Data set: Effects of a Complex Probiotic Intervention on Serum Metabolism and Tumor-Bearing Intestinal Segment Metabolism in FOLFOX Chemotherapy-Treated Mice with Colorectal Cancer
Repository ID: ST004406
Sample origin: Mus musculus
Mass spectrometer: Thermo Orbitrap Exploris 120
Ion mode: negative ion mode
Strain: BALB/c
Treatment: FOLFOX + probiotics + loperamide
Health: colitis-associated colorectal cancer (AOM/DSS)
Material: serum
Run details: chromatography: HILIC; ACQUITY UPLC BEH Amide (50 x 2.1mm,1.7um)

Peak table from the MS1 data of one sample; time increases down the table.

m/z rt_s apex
313.112 225 9.5e5
182.022 225 8.6e5
127.051 225 6.3e5
101.024 225 5.8e5
164.038 225 5.3e5
655.220 225 4.3e5
344.101 225 4.0e5
116.071 225 3.3e5
135.029 225 3.2e5
195.050 225 2.7e5
311.108 225 2.2e5
128.035 225 2.1e5
480.121 225 2.0e5
219.175 225 1.9e5
165.040 225 1.7e5
173.092 225 1.6e5
154.062 225 1.6e5
167.043 225 1.6e5
737.223 225 1.5e5
133.014 225 1.4e5
203.103 225 1.4e5
274.990 225 1.2e5
146.059 225 1.1e5
739.201 225 1.1e5
303.061 225 9.5e4
339.056 225 8.9e4
332.088 225 8.4e4
189.087 225 8.0e4
283.028 225 7.8e4
253.055 225 7.8e4
484.166 225 7.7e4
759.205 225 7.7e4
317.001 225 7.2e4
761.183 225 7.2e4
200.032 225 7.0e4
236.105 225 6.7e4
163.024 225 6.5e4
414.092 225 6.2e4
305.248 225 5.9e4
219.003 225 5.9e4
85.029 225 5.9e4
562.124 225 5.9e4
348.140 225 5.9e4
125.024 225 5.7e4
221.154 225 5.6e4
506.148 225 5.1e4
234.998 225 5.1e4
202.071 225 4.9e4
821.205 225 4.8e4
843.188 225 4.6e4
105.019 225 4.2e4
160.061 225 4.2e4
191.055 225 3.6e4
177.040 225 3.4e4
110.024 225 3.0e4
73.029 225 1.6e6
171.006 225 1.5e6
318.095 225 1.4e6
428.108 225 1.2e6
302.100 225 1.1e6
131.046 225 1.1e6
256.094 225 1.0e6
402.163 225 7.7e5
99.008 225 6.3e5
398.118 225 6.3e5
187.108 225 5.8e5
253.008 225 5.2e5
319.089 225 5.1e5
197.021 225 4.9e5
303.232 225 4.4e5
374.121 225 4.1e5
595.199 225 4.0e5
282.251 225 3.8e5
103.003 225 3.4e5
77.054 225 3.0e5
513.197 225 2.8e5
657.199 225 2.0e5
677.202 225 1.9e5
88.040 225 1.9e5
257.042 225 1.9e5
192.987 225 1.7e5
659.265 225 1.7e5
597.179 225 1.7e5
112.051 225 1.6e5
361.137 225 1.6e5
123.902 225 1.6e5
78.959 225 1.5e5
112.985 225 1.4e5
113.024 225 1.4e5
78.957 225 1.2e5
120.038 225 1.2e5
269.248 225 1.1e5
297.242 225 1.1e5
375.152 225 1.1e5
113.035 225 1.1e5
338.097 225 1.1e5
114.056 225 1.1e5
124.040 225 9.5e4
679.179 225 9.4e4
87.008 225 9.2e4
226.047 225 8.6e4
279.024 225 8.2e4
400.098 225 8.1e4
94.980 225 8.0e4
295.227 225 7.8e4
388.147 225 7.7e4
129.019 225 7.3e4
71.013 225 6.8e4
741.269 225 6.4e4
102.056 225 6.3e4
413.289 225 6.3e4
233.154 225 6.3e4
75.008 225 6.2e4
152.995 225 6.1e4
98.024 225 6.0e4
115.040 225 5.9e4
267.024 225 5.8e4
114.019 225 5.7e4
474.105 225 5.4e4
346.125 225 5.3e4
328.235 225 4.9e4
112.040 225 4.7e4
109.040 225 4.5e4
259.090 225 4.0e4
254.220 225 4.0e4
162.982 225 3.6e4
122.024 225 3.6e4
133.106 225 3.5e4
223.081 225 3.3e4
129.055 225 3.3e4
112.987 225 3.1e4
137.024 225 3.1e4
360.068 225 2.9e4
146.024 225 2.7e4
271.227 225 2.7e4
193.035 226 1.1e6
272.085 226 9.8e5
210.053 226 9.1e5
131.034 226 6.7e5
228.063 226 5.7e5
200.056 226 5.1e5
299.096 226 2.7e5
245.074 226 1.6e5
231.059 226 1.5e5
258.070 226 1.3e5
249.015 226 1.1e5
285.069 226 9.5e4
168.077 226 9.4e4
224.068 226 8.8e4
478.105 226 6.7e4
139.001 226 6.6e4
269.211 226 5.4e4
396.102 226 5.4e4
138.980 226 5.0e4
206.021 226 5.0e4
241.043 226 4.9e4
304.079 226 4.8e4
240.041 226 4.7e4
90.009 226 4.6e4
656.105 226 4.3e4
668.088 226 4.2e4
170.045 226 3.6e4
174.992 226 3.5e4
301.114 226 3.1e4
188.056 227 1.2e6
189.012 227 6.0e5
216.023 227 3.3e5
201.996 227 2.6e5
278.012 227 8.2e4
239.039 227 3.1e4
213.049 227 2.7e4
121.032 227 7.2e5
369.082 227 8.3e4
130.050 227 6.2e4
328.983 227 5.2e4
311.073 227 3.7e4
413.052 227 3.2e4
186.038 227 2.9e4
331.050 227 2.7e4
142.050 228 2.0e5
240.035 228 4.9e4
214.048 229 1.4e6
299.025 229 9.2e4
296.051 229 6.9e4
378.054 229 5.2e4
427.017 229 3.8e4
330.031 229 3.8e4
174.040 230 8.0e5
410.986 230 4.9e4
404.104 230 2.9e5
256.091 230 7.8e4
342.139 230 4.1e4
278.073 230 3.6e4
442.079 230 2.9e4
401.129 231 7.4e4
196.070 231 3.9e4
174.088 232 6.1e5
259.065 232 2.2e5
131.082 232 1.8e5
152.059 233 1.0e6
